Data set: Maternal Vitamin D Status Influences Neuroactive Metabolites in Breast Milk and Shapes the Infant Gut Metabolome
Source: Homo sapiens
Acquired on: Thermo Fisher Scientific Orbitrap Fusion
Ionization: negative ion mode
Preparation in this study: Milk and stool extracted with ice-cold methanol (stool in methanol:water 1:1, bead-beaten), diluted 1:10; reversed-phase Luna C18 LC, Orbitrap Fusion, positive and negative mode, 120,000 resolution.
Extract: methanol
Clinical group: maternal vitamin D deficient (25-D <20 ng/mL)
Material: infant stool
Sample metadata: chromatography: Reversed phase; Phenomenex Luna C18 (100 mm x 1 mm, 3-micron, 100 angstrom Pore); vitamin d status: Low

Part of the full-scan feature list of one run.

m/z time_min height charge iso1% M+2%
380.1672 2.15 4.0e4 - - -
353.1198 2.17 8.2e4 1 15 -
258.0565 2.17 7.7e4 - - -
351.1518 2.17 5.6e4 1 14 28
420.0472 2.17 4.1e4 1 20 -
500.0714 2.17 3.0e4 1 21 -
385.1284 2.17 2.2e4 - - -
466.1678 2.17 1.7e4 1 28 -
430.1458 2.17 1.7e4 - - -
453.0575 2.18 7.9e4 1 15 -
472.1308 2.18 5.8e4 1 21 -
305.0990 2.19 6.0e4 1 14 -
149.0455 2.19 5.2e4 - - -
308.0623 2.19 2.9e4 - - -
434.0691 2.20 2.1e4 - - -
590.1935 2.21 1.0e5 1 23 6
117.9286 2.21 7.6e4 - - -
356.1195 2.21 6.2e4 1 17 -
218.0671 2.21 3.4e4 - - -
100.0403 2.21 3.3e4 - - -
334.0754 2.21 3.2e4 - - -
394.1829 2.21 2.0e4 - - -
335.1458 2.21 1.9e4 - - -
264.0727 2.22 1.2e5 - - -
195.0510 2.22 1.0e5 - - -
142.0509 2.22 5.6e4 - - -
487.1782 2.22 3.7e4 1 21 -
173.0932 2.22 2.7e4 - - -
388.0572 2.22 1.9e4 - - -
494.0841 2.27 9.1e4 - - -
233.0779 2.27 6.0e4 1 11 -
311.0983 2.27 3.4e4 - - -
279.0834 2.27 2.1e4 - - -
400.1458 2.27 4.7e4 - - -
266.0805 2.27 2.1e4 - - -
158.0823 2.28 1.2e5 - - -
160.0616 2.30 5.6e4 - - -
294.0831 2.31 2.6e4 - - -
312.0936 2.31 2.4e4 - - -
166.0802 2.31 1.7e4 - - -
458.1515 2.31 2.3e4 - - -
149.0455 2.32 8.9e4 1 6 -
105.0193 2.32 7.8e4 - - -
370.1352 2.32 5.7e4 1 16 -
255.0723 2.32 5.4e4 - - -
326.1090 2.32 4.8e4 1 13 -
318.0593 2.32 2.9e4 - - -
239.0773 2.32 2.3e4 - - -
358.1069 2.32 2.1e4 - - -
266.0970 2.32 2.1e4 - - -
582.0998 2.32 1.9e4 - - -
469.1675 2.33 4.1e4 1 17 -
337.1615 2.33 3.5e4 1 15 -
253.0930 2.33 2.1e4 - - -
143.0462 2.33 2.0e4 - - -
563.1826 2.33 1.7e4 - - -
426.0344 2.33 1.7e4 - - -
222.0983 2.34 1.1e5 1 10 -
117.9286 2.34 8.2e4 - - -
268.1038 2.34 4.2e4 - - -
343.1242 2.34 3.2e4 - - -
267.0723 2.34 2.4e4 - - -
634.2282 2.34 1.8e4 1 41 -
163.0612 2.35 1.2e5 - - -
325.1138 2.35 8.4e4 1 14 -
649.2193 2.35 3.4e4 - - -
408.0236 2.35 2.1e4 - - -
283.0783 2.35 1.8e4 - - -
187.1088 2.36 5.6e4 1 10 -
408.1986 2.36 2.1e4 - - -
158.0823 2.37 1.3e5 - - -
117.9286 2.38 9.7e4 - - -
633.2245 2.38 9.5e4 - - -
145.0506 2.38 5.4e4 - - -
631.2201 2.38 2.2e4 - - -
418.1830 2.38 2.1e4 - - -
332.0674 2.38 2.1e4 - - -
390.0728 2.39 6.4e4 1 13 -
112.9855 2.39 6.2e4 - - -
262.0021 2.39 3.7e4 - - -
436.0784 2.39 3.4e4 - - -
605.1023 2.39 3.2e4 - - -
361.0101 2.39 3.0e4 - - -
412.1458 2.39 2.7e4 1 20 -
349.0462 2.39 2.7e4 - - -
243.0987 2.39 2.2e4 - - -
350.0492 2.39 1.9e4 - - -
290.0704 2.39 1.8e4 - - -
127.0400 2.39 1.7e4 - - -
260.9942 2.40 3.8e4 - - -
407.0155 2.40 2.3e4 - - -
151.0261 2.46 2.8e4 - - -
130.9441 2.46 2.7e4 - - -
100.9335 2.46 2.1e4 - - -
365.0047 2.46 6.7e4 - - -
165.0405 2.46 6.4e4 1 7 -
320.0072 2.46 3.3e4 - - -
409.0310 2.46 1.7e4 - - -
174.9561 2.47 9.0e4 - - -
410.1527 2.47 4.9e4 1 15 -
115.9207 2.47 3.9e4 - - -
437.0625 2.47 2.7e4 1 30 -
409.0675 2.47 2.5e4 - - -
247.0936 2.47 2.0e4 - - -
233.9469 2.47 1.8e4 - - -
233.9832 2.48 6.9e4 - - -
323.9782 2.48 3.7e4 - - -
369.1333 2.48 2.7e4 - - -
414.1251 2.48 2.6e4 1 15 -
189.0629 2.50 9.2e4 - - -
288.9882 2.50 2.0e4 - - -
146.0570 2.50 4.9e4 - - -
307.9835 2.50 4.8e4 - - -
114.9340 2.52 5.8e4 - - -
118.9268 2.52 3.4e4 - - -
103.0512 2.52 2.4e4 - - -
263.9939 2.52 1.9e4 - - -
291.9524 2.52 1.7e4 - - -
129.0557 2.54 7.1e4 - - -
117.0192 2.54 5.3e4 - - -
121.0294 2.54 3.5e4 - - -
135.0298 2.55 1.3e5 - - -
517.1411 2.55 1.1e5 1 21 -
173.0455 2.55 1.8e4 - - -
340.1245 2.56 1.3e5 1 13 -
174.9561 2.56 8.9e4 - - -
355.0878 2.56 7.0e4 1 15 -
176.0564 2.56 5.1e4 - - -
393.0361 2.56 2.8e4 1 21 -
190.9285 2.57 4.8e4 - - -
231.9317 2.57 2.3e4 - - -
145.9308 2.58 8.7e4 - - -
207.9312 2.58 8.4e4 - - -
261.8511 2.58 4.2e4 - - -
217.9519 2.58 4.2e4 - - -
233.9308 2.58 3.2e4 - - -
144.9234 2.59 1.7e4 - - -
111.0199 2.60 5.5e4 - - -
101.0243 2.60 5.3e4 - - -
352.8532 2.60 4.8e4 - - -
203.9364 2.60 2.8e4 - - -
216.8538 2.60 2.1e4 - - -
218.9598 2.60 2.0e4 - - -
207.9311 2.61 8.1e4 - - -
158.9786 2.61 2.3e4 - - -
261.9783 2.62 8.6e4 - - -
207.9312 2.63 8.8e4 - - -
145.9308 2.63 8.2e4 - - -
396.1145 2.63 6.7e4 1 16 -
111.0199 2.63 4.7e4 - - -
146.9386 2.63 3.0e4 - - -
236.9295 2.64 2.2e4 - - -
366.9969 2.64 1.6e4 - - -
167.0211 2.66 8.1e4 1 9 -
112.9855 2.66 4.5e4 - - -
365.9887 2.66 2.7e4 - - -
275.9573 2.66 2.5e4 - - -
384.1509 2.66 2.1e4 - - -
308.1084 2.66 2.0e4 - - -
541.0737 2.66 1.8e4 - - -
470.1515 2.66 1.7e4 - - -
207.0510 2.67 3.5e4 1 10 -
309.0965 2.67 1.9e4 - - -
582.0997 2.68 2.7e4 1 22 -
478.0890 2.68 2.1e4 - - -
488.1622 2.70 2.0e4 - - -
481.0524 2.70 2.0e4 1 23 -
460.9353 2.70 1.7e4 - - -
529.1887 2.70 1.0e5 1 22 -
376.0858 2.70 6.4e4 - - -
576.1777 2.70 6.3e4 1 28 -
525.0788 2.70 2.8e4 - - -
392.0598 2.70 2.4e4 1 17 -
405.0201 2.70 2.3e4 - - -
476.1270 2.70 2.1e4 - - -
539.0581 2.70 2.0e4 1 23 -
438.0565 2.71 1.9e4 - - -
105.0192 2.73 3.3e4 - - -
437.0261 2.74 2.1e4 - - -
639.1863 2.75 2.8e4 - - -
516.1571 2.75 1.8e4 - - -
170.0459 2.77 6.9e4 - - -
424.0399 2.78 1.8e4 - - -
406.0659 2.80 2.6e4 - - -
308.0619 2.80 2.2e4 - - -
308.0766 2.80 2.2e4 - - -
308.1637 2.81 1.9e4 - - -
308.1238 2.81 1.8e4 - - -
338.1090 2.82 2.4e4 - - -
615.1889 2.83 2.7e4 1 31 -
167.9972 2.83 1.8e4 - - -
101.0243 2.83 1.7e4 - - -
308.1122 2.83 7.1e4 1 11 -
309.6213 2.83 3.5e4 - - -
306.5872 2.83 3.4e4 - - -
473.1706 2.83 3.4e4 - - -
617.2342 2.83 3.1e4 1 22 -
571.1988 2.83 3.0e4 1 31 -
308.1180 2.83 2.2e4 - - -
643.6602 2.83 2.1e4 2 49 -
308.1093 2.84 1.3e5 1 6 -
311.1056 2.84 4.3e4 1 10 -
117.0192 2.84 3.4e4 - - -
362.0131 2.84 2.5e4 1 21 -
262.0933 2.85 2.7e4 - - -
244.0827 2.85 2.0e4 - - -
308.1211 2.85 1.8e4 - - -
515.5633 2.86 3.2e4 2 61 -
117.9286 2.87 5.5e4 - - -
409.0260 2.87 4.7e4 - - -
406.0290 2.87 1.8e4 - - -
105.0192 2.88 6.0e4 - - -
306.0837 2.88 1.2e5 1 11 -
599.1938 2.88 4.1e4 - - -
158.0823 2.90 1.0e5 - - -
145.0506 2.90 3.9e4 - - -
352.0881 2.90 1.8e4 - - -
291.0915 2.91 3.1e4 - - -
410.0234 2.92 3.2e4 1 23 -
199.9694 2.93 2.0e4 - - -
129.0557 2.96 5.5e4 - - -
147.0299 2.97 2.8e4 - - -
298.0698 2.98 2.0e4 - - -
432.9634 2.98 8.0e4 1 15 66
326.0646 2.98 3.8e4 - - -
366.0570 2.98 2.9e4 - - -
468.9402 2.98 2.6e4 - - -
470.9374 2.98 2.2e4 - - -
215.0328 2.99 5.4e4 - - -
287.9261 2.99 4.1e4 - - -
258.0565 2.99 3.5e4 - - -
215.8685 3.00 4.9e4 - - -
217.0298 3.00 1.8e4 - - -
160.8421 3.01 6.8e4 - - -
201.8021 3.01 6.8e4 - - -
162.8391 3.01 6.2e4 - - -
125.8731 3.01 2.4e4 - - -
164.8361 3.01 2.0e4 - - -
256.0595 3.02 1.1e5 1 10 -
117.9286 3.02 6.5e4 - - -
193.8156 3.02 3.1e4 - - -
205.8397 3.02 8.7e4 - - -
217.8655 3.02 3.7e4 - - -
207.8367 3.04 9.0e4 - - -
225.8973 3.04 8.4e4 1 6 33
129.0557 3.04 5.8e4 - - -
209.8338 3.04 3.2e4 - - -
289.9231 3.04 2.9e4 - - -
261.0172 3.05 2.8e4 - - -
118.9985 3.06 3.8e4 - - -
251.9494 3.06 2.4e4 - - -
423.0700 3.08 9.6e4 - - -
112.9855 3.08 3.3e4 - - -
117.0192 3.09 4.5e4 - - -
419.0500 3.11 3.2e4 1 13 56
421.0827 3.11 2.3e4 - - -
117.9286 3.12 7.2e4 - - -
520.9907 3.12 2.4e4 - - -
519.9827 3.13 2.7e4 - - -
112.9855 3.14 3.6e4 - - -
174.9561 3.16 3.6e4 - - -
118.9985 3.17 5.1e4 - - -
421.0482 3.17 2.1e4 - - -
158.0823 3.20 1.2e5 - - -
207.9312 3.20 6.9e4 - - -
129.0557 3.20 6.3e4 - - -
124.9913 3.20 5.5e4 - - -
236.9295 3.20 2.1e4 - - -
352.8532 3.21 4.8e4 - - -
149.0091 3.21 1.7e4 - - -
117.9286 3.22 7.2e4 - - -
261.8510 3.22 3.2e4 - - -
111.0199 3.22 2.6e4 - - -
145.9308 3.23 7.4e4 - - -
190.9284 3.23 5.9e4 - - -
233.9308 3.24 2.8e4 - - -
307.8558 3.24 1.8e4 - - -
112.9855 3.25 3.6e4 - - -
158.0823 3.26 1.2e5 - - -
218.9234 3.26 1.9e4 - - -
145.0506 3.27 7.4e4 - - -
533.1724 3.29 1.2e5 1 21 5
117.9286 3.29 7.3e4 - - -
129.0557 3.29 6.6e4 - - -
158.0823 3.31 1.2e5 - - -
145.0506 3.31 1.2e5 - - -
163.0569 3.31 3.0e4 - - -
203.0673 3.31 1.6e4 - - -
111.0199 3.32 8.0e4 1 6 -
117.9286 3.32 6.0e4 - - -
163.0569 3.32 2.1e4 - - -
164.0577 3.33 1.7e4 - - -
151.0262 3.34 3.6e4 - - -
122.0247 3.34 1.7e4 - - -
111.0199 3.35 7.6e4 1 6 -
633.2240 3.35 2.5e4 1 33 -
384.1508 3.36 5.1e4 - - -
160.0617 3.36 2.6e4 - - -
187.0724 3.36 5.8e4 - - -
545.1170 3.36 2.3e4 - - -
318.0045 3.36 1.9e4 - - -
161.0458 3.37 7.9e4 - - -
191.0561 3.37 5.5e4 - - -
407.0958 3.37 3.8e4 - - -
143.0349 3.37 3.3e4 - - -
129.0557 3.39 6.3e4 - - -
306.0042 3.39 6.0e4 - - -
392.0414 3.39 5.6e4 1 13 -
200.9861 3.39 4.9e4 - - -
349.1112 3.39 3.8e4 - - -
339.0928 3.39 2.6e4 - - -
117.9286 3.39 5.3e4 - - -
544.1098 3.39 3.7e4 - - -
207.0510 3.40 3.7e4 1 12 -
263.9866 3.40 2.0e4 - - -
378.0455 3.40 1.9e4 - - -
163.0572 3.41 7.2e4 - - -
253.0566 3.41 4.4e4 - - -
381.0489 3.41 1.9e4 1 23 46
163.0645 3.43 6.3e4 - - -
264.9863 3.43 2.5e4 - - -
186.0772 3.44 2.4e4 - - -
175.0724 3.44 1.8e4 - - -
163.0580 3.45 4.1e4 - - -
233.9469 3.45 1.9e4 - - -
117.9286 3.45 6.5e4 - - -
231.0486 3.46 2.2e4 - - -
112.9855 3.47 3.9e4 - - -
158.0823 3.48 1.3e5 - - -
335.0492 3.48 3.4e4 1 11 -
266.9464 3.49 5.6e4 - - -
303.9887 3.49 2.3e4 - - -
257.0165 3.49 2.3e4 - - -
364.0094 3.49 1.9e4 - - -
118.9985 3.51 3.3e4 - - -
183.0159 3.51 1.9e4 - - -
315.0582 3.52 2.0e4 - - -
202.0714 3.53 1.7e4 - - -
190.0721 3.54 2.0e4 - - -
287.0521 3.55 2.1e4 1 22 -
325.1137 3.56 4.1e4 - - -
246.9550 3.56 3.1e4 - - -
378.0251 3.57 4.6e4 - - -
273.9661 3.57 4.6e4 - - -
245.9469 3.57 3.0e4 - - -
117.9286 3.58 8.4e4 - - -
277.9366 3.58 4.3e4 - - -
114.9340 3.58 3.2e4 - - -
300.0393 3.59 5.0e4 1 13 -
145.0506 3.59 4.8e4 - - -
361.9938 3.59 4.5e4 - - -
329.0736 3.59 4.2e4 1 13 -
389.0048 3.59 2.5e4 - - -
130.0509 3.60 2.5e4 - - -
136.0345 3.60 1.8e4 - - -
117.0192 3.61 5.8e4 - - -
129.0557 3.62 7.3e4 - - -
112.9855 3.62 4.1e4 - - -
133.0142 3.62 1.8e4 - - -
145.0506 3.65 4.7e4 - - -
114.9340 3.66 3.2e4 - - -
110.9756 3.66 5.2e4 - - -
382.1351 3.66 3.4e4 1 21 -
260.9707 3.67 1.0e5 1 6 8
323.0980 3.67 8.8e4 1 16 -
117.9286 3.67 7.8e4 - - -
143.0349 3.67 7.8e4 - - -
301.9730 3.67 3.0e4 - - -
470.1515 3.67 2.8e4 - - -
260.9661 3.67 1.9e4 - - -
118.9985 3.69 3.8e4 - - -
159.0299 3.69 2.1e4 - - -
121.0294 3.71 3.7e4 1 8 -
110.9757 3.72 6.9e4 - - -
156.0302 3.72 4.6e4 - - -
283.1035 3.72 3.2e4 - - -
181.0699 3.72 2.9e4 - - -
256.0940 3.72 2.2e4 - - -
331.8926 3.72 1.9e4 - - -
186.9335 3.74 2.4e4 - - -
452.1409 3.74 2.3e4 - - -
217.0830 3.75 5.6e4 1 10 -
303.9522 3.75 2.3e4 - - -
395.0305 3.75 1.8e4 - - -
229.0330 3.76 1.8e4 - - -
129.0193 3.77 5.2e4 - - -
110.9757 3.79 5.4e4 - - -
305.9678 3.80 1.0e5 1 9 -
377.0126 3.80 1.8e4 - - -
257.9673 3.80 1.7e4 - - -
129.0557 3.83 6.9e4 - - -
134.0539 3.83 8.1e4 - - -
202.0715 3.83 1.7e4 - - -
204.0876 3.84 7.3e4 - - -
391.0568 3.84 2.0e4 - - -
322.1140 3.85 2.0e4 - - -
181.0367 3.85 1.8e4 - - -
360.0151 3.86 2.8e4 - - -
597.0975 3.87 2.1e4 - - -
295.1033 3.88 2.9e4 1 17 -
